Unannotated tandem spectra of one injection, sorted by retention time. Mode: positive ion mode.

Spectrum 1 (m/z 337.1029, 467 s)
337.104 → 100 | 335.229 → 8 | 224.949 → 7 | 333.965 → 7 | 90.996 → 6 | 162.906 → 6 | 317.206 → 5

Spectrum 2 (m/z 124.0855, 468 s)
124.087 → 100 | 124.037 → 23

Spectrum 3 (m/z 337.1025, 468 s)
337.103 → 100 | 166.092 → 11 | 203.882 → 10 | 323.055 → 10 | 118.955 → 10 | 335.226 → 9 | 297.196 → 6 | 277.143 → 6 | 305.837 → 2

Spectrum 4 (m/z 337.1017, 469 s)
337.103 → 100 | 335.215 → 12 | 335.263 → 12 | 321.192 → 9 | 319.197 → 8 | 335.184 → 7

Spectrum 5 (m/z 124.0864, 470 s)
124.087 → 100 | 124.052 → 22 | 124.037 → 16 | 123.092 → 14

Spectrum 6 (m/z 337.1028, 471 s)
337.104 → 100 | 182.089 → 8 | 291.883 → 8 | 203.142 → 7 | 271.924 → 7 | 335.181 → 7 | 319.227 → 6 | 335.133 → 6 | 335.213 → 4 | 333.804 → 4

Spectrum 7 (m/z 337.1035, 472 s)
337.103 → 100 | 282.105 → 14 | 117.071 → 12 | 247.312 → 10 | 101.059 → 10 | 335.179 → 10 | 335.279 → 9 | 311.133 → 8 | 300.922 → 7

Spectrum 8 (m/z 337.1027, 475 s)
337.103 → 100 | 295.363 → 13 | 324.920 → 11 | 253.054 → 8 | 320.220 → 7 | 184.886 → 6 | 217.085 → 6 | 335.183 → 5

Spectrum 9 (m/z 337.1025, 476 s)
337.101 → 100 | 335.227 → 12 | 271.996 → 11 | 190.902 → 9 | 251.129 → 8 | 253.831 → 8 | 196.144 → 7 | 285.915 → 7 | 321.165 → 7 | 259.119 → 6 | 335.180 → 6 | 164.889 → 2

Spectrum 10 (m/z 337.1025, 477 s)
337.104 → 100 | 145.123 → 13 | 268.089 → 11 | 193.088 → 11 | 335.182 → 9 | 280.152 → 8 | 321.034 → 7 | 289.143 → 6 | 190.900 → 3 | 91.916 → 2

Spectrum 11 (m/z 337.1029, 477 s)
337.106 → 100 | 265.010 → 11 | 335.189 → 9 | 318.332 → 9 | 239.179 → 8 | 233.077 → 7

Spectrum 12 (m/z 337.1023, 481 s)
99.123 → 100 | 332.100 → 90 | 251.124 → 66 | 335.214 → 66 | 279.154 → 59

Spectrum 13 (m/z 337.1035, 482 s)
337.106 → 100 | 201.977 → 16 | 229.177 → 13 | 220.879 → 11 | 217.080 → 10 | 335.174 → 10 | 195.918 → 10 | 319.277 → 10 | 293.157 → 6

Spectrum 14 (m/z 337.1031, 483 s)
337.104 → 100 | 142.126 → 11 | 335.180 → 10 | 308.880 → 8 | 294.174 → 8 | 320.210 → 7

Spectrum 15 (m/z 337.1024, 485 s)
337.103 → 100 | 320.915 → 8 | 318.839 → 7 | 133.090 → 6 | 335.191 → 6 | 291.229 → 2

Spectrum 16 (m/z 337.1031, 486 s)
337.103 → 100 | 257.247 → 7 | 240.069 → 6 | 335.184 → 6 | 334.739 → 5 | 335.216 → 4

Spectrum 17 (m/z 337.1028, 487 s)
337.105 → 100 | 227.191 → 8 | 333.741 → 2

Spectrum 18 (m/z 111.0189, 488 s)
109.024 → 100 | 98.960 → 95 | 97.006 → 78

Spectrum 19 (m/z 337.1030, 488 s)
337.104 → 100 | 248.209 → 10 | 335.205 → 10 | 259.058 → 9 | 152.102 → 7 | 321.236 → 7 | 201.193 → 2

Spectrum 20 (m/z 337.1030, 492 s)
337.102 → 100 | 278.182 → 11 | 335.183 → 11 | 317.208 → 8

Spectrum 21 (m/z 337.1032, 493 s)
337.105 → 100 | 103.067 → 11 | 300.188 → 9 | 298.317 → 8 | 335.209 → 6 | 335.173 → 5 | 334.273 → 2

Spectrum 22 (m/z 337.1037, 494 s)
337.107 → 100 | 298.311 → 12 | 335.313 → 10 | 256.262 → 7 | 319.056 → 7

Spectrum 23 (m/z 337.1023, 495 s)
337.106 → 100 | 335.213 → 10 | 256.258 → 8 | 168.864 → 7 | 281.695 → 7 | 335.170 → 7

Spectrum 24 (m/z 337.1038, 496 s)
337.105 → 100 | 151.014 → 12 | 322.193 → 10 | 215.071 → 10 | 203.002 → 9 | 300.885 → 9 | 298.324 → 8 | 244.832 → 7 | 335.227 → 5

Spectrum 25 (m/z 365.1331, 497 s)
365.137 → 100 | 176.933 → 17 | 363.200 → 14 | 196.099 → 13 | 169.060 → 11 | 226.253 → 11 | 347.312 → 11

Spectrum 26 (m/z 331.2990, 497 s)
149.062 → 100 | 331.300 → 45 | 313.287 → 36 | 295.178 → 26 | 97.039 → 26 | 149.079 → 26 | 213.035 → 22 | 233.192 → 21 | 147.083 → 21 | 148.084 → 21 | 314.307 → 15

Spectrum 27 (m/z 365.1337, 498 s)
365.135 → 100 | 243.103 → 30 | 299.747 → 27 | 349.015 → 27 | 307.185 → 22 | 213.896 → 18 | 151.078 → 15

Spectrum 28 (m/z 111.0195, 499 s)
86.941 → 100 | 100.013 → 77

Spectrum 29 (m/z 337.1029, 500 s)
337.105 → 100 | 167.085 → 11 | 322.190 → 10 | 107.049 → 8 | 335.209 → 8 | 177.005 → 7 | 253.150 → 6 | 247.297 → 2

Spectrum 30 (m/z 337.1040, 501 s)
337.105 → 100 | 319.191 → 10 | 167.149 → 10 | 321.050 → 9 | 335.182 → 9 | 192.068 → 8

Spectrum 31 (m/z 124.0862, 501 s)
124.086 → 100 | 106.099 → 2

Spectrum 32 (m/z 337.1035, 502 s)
337.104 → 100 | 212.201 → 23 | 273.976 → 14 | 156.137 → 13 | 251.249 → 13 | 156.169 → 12 | 111.084 → 11 | 321.312 → 11 | 319.190 → 10 | 136.040 → 10 | 181.157 → 9 | 191.177 → 9 | 209.183 → 9 | 319.240 → 9 | 335.187 → 8 | 335.212 → 8 | 100.078 → 6 | 242.854 → 5

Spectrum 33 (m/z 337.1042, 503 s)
337.103 → 100 | 321.319 → 29 | 125.090 → 14 | 322.312 → 11 | 100.080 → 10 | 225.220 → 10 | 195.177 → 9 | 233.219 → 8 | 198.179 → 7 | 265.259 → 6 | 335.216 → 5 | 124.034 → 4 | 205.196 → 4

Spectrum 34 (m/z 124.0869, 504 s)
124.086 → 100 | 108.079 → 14

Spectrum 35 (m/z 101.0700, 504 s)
101.073 → 100 | 100.993 → 18

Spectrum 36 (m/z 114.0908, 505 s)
114.092 → 100 | 96.077 → 31

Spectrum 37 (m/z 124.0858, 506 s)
124.087 → 100 | 123.090 → 15 | 124.111 → 15

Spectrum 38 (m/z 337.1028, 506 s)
337.103 → 100 | 198.036 → 16 | 320.198 → 15 | 151.114 → 14 | 234.931 → 13 | 236.251 → 9 | 240.856 → 9 | 261.216 → 9 | 321.318 → 9 | 322.314 → 5

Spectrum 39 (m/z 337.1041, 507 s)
337.103 → 100 | 321.318 → 21 | 97.098 → 14 | 255.219 → 12 | 229.034 → 11 | 237.020 → 9 | 294.247 → 9 | 85.103 → 7 | 335.183 → 7 | 335.216 → 5 | 175.136 → 2

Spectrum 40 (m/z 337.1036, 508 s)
337.104 → 100 | 335.223 → 8 | 264.183 → 8 | 269.099 → 7 | 212.180 → 5 | 321.311 → 4 | 303.953 → 2

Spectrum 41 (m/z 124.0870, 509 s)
124.087 → 100 | 105.669 → 14

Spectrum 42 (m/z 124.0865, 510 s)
124.086 → 100 | 124.062 → 19 | 123.089 → 19 | 123.107 → 19 | 123.968 → 15

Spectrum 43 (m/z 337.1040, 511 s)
337.106 → 100 | 116.059 → 10 | 335.192 → 10 | 239.200 → 8 | 335.210 → 8 | 318.986 → 7 | 135.078 → 6 | 318.317 → 6 | 321.316 → 6 | 334.077 → 5 | 319.281 → 3

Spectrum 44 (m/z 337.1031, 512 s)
337.104 → 100 | 319.284 → 12 | 209.872 → 9 | 293.067 → 9 | 321.279 → 8 | 204.000 → 6 | 320.231 → 5 | 333.302 → 5 | 319.191 → 5

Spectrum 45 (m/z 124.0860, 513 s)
124.086 → 100 | 80.620 → 10

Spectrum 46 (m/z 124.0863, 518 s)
124.087 → 100 | 124.035 → 9 | 124.122 → 7 | 124.015 → 6 | 123.092 → 6 | 123.961 → 4

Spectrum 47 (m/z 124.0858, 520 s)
124.086 → 100 | 83.062 → 8

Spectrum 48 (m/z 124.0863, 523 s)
124.087 → 100 | 106.083 → 5

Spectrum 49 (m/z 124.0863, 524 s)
124.087 → 100 | 123.081 → 7 | 123.990 → 6 | 124.035 → 6 | 123.097 → 5 | 124.118 → 5 | 123.968 → 5

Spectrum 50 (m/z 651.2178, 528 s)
117.090 → 100 | 337.105 → 75 | 115.077 → 62 | 175.132 → 56 | 338.110 → 46 | 176.133 → 41 | 291.216 → 39 | 118.102 → 27 | 389.257 → 26 | 173.116 → 25 | 215.153 → 25 | 337.163 → 25 | 483.352 → 25 | 467.315 → 25 | 544.616 → 24 | 621.410 → 24 | 637.921 → 24 | 506.344 → 24 | 317.886 → 22 | 114.907 → 22 | 108.088 → 20 | 175.187 → 20

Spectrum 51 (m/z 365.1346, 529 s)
365.135 → 100 | 337.379 → 13 | 195.094 → 11 | 216.904 → 10 | 363.171 → 9 | 302.193 → 7 | 173.143 → 6

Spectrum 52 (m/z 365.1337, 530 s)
365.136 → 100 | 363.207 → 20 | 363.148 → 15 | 87.039 → 14 | 115.112 → 12 | 185.941 → 10 | 278.844 → 10 | 347.989 → 6 | 360.330 → 5 | 350.673 → 4 | 284.818 → 4

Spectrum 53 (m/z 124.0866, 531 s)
124.086 → 100 | 123.094 → 12 | 124.108 → 10 | 124.035 → 8 | 123.902 → 6 | 124.123 → 4

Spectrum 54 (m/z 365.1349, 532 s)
365.135 → 100 | 363.159 → 13 | 348.308 → 8 | 349.223 → 7 | 338.331 → 6

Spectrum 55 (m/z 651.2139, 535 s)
337.106 → 100 | 117.091 → 61 | 233.176 → 43 | 175.132 → 33 | 338.108 → 30 | 157.120 → 29 | 337.072 → 29 | 251.183 → 25 | 487.316 → 22 | 101.096 → 20 | 215.153 → 20 | 108.084 → 20 | 425.318 → 19 | 117.075 → 18 | 157.174 → 18 | 291.710 → 17 | 176.133 → 17 | 273.190 → 17 | 292.220 → 17 | 425.286 → 17 | 545.296 → 17 | 486.314 → 16

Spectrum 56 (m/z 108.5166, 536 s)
104.782 → 100

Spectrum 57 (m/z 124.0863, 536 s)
124.087 → 100 | 83.058 → 6

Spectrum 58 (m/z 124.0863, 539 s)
124.086 → 100 | 93.076 → 4

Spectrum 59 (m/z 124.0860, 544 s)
124.087 → 100 | 83.061 → 6

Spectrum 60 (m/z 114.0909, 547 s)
114.092 → 100 | 113.931 → 16 | 114.018 → 10 | 114.057 → 9

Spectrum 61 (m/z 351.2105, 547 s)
351.215 → 100 | 181.085 → 26 | 190.902 → 19 | 293.136 → 18 | 173.161 → 15 | 302.816 → 15 | 349.199 → 15 | 180.825 → 10 | 175.140 → 10

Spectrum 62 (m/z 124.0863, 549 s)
124.087 → 100 | 120.490 → 6

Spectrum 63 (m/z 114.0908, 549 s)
114.091 → 100 | 97.083 → 13

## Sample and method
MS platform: maXis
Sample: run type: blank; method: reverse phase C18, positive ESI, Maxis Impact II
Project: Lululemon clothes study
